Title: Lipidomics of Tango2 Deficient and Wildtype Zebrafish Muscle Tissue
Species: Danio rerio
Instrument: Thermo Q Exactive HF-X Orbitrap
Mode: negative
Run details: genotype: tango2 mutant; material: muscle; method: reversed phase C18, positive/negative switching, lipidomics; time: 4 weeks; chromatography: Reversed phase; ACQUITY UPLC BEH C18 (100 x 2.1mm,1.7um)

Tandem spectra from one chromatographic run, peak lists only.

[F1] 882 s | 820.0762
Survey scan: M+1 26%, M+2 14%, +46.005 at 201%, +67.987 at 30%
strong (over 10%): 215.747, 215.772, 218.024, 383.326, 820.072 | weak (up to 10%): 137.162

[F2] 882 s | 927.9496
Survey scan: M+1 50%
strong (over 10%): 198.931, 215.126, 219.001, 305.910, 741.026, 927.957

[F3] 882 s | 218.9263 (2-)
strong (over 10%): 132.990, 154.992, 158.892, 159.893, 160.841, 170.987, 174.990, 175.037, 178.993, 190.992, 198.981, 199.000, 201.834 | weak (up to 10%): 57.177, 60.614, 61.987, 78.174, 97.398, 129.866, 142.897, 143.899, 172.883, 179.009, 186.888, 187.889, 202.887

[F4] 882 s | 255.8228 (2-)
strong (over 10%): 219.845 | weak (up to 10%): 68.995, 112.985, 201.835, 217.850, 218.130, 218.157, 255.823

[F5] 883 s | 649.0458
strong (over 10%): 435.023, 649.046 | weak (up to 10%): 60.946, 64.956, 213.015, 231.075, 245.787, 298.330, 347.011, 387.025, 580.058, 629.045

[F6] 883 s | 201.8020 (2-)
strong (over 10%): 159.893, 164.836, 166.833, 201.802 | weak (up to 10%): 141.868, 158.892, 160.892, 219.845

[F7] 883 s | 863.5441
strong (over 10%): 60.935, 60.938, 63.922, 116.843, 213.015, 321.114, 420.431, 435.021, 436.277, 528.664, 535.270, 538.100, 701.783, 784.292, 841.382

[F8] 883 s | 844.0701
strong (over 10%): 60.936, 60.939, 108.139, 410.227, 664.278, 701.455, 764.893

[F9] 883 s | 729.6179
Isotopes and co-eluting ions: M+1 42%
strong (over 10%): 55.081, 60.933, 66.981, 225.254, 437.230, 701.424

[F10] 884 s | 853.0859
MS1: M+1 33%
strong (over 10%): 60.596, 106.170, 213.014, 218.677, 246.598, 853.089

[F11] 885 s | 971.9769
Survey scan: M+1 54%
strong (over 10%): 241.993, 273.303, 301.705, 432.076, 649.568, 971.979

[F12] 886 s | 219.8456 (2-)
strong (over 10%): 160.842, 219.846 | weak (up to 10%): 60.938, 129.867, 143.898, 158.886, 159.894, 160.893, 184.876, 187.889, 201.836, 201.879, 202.887
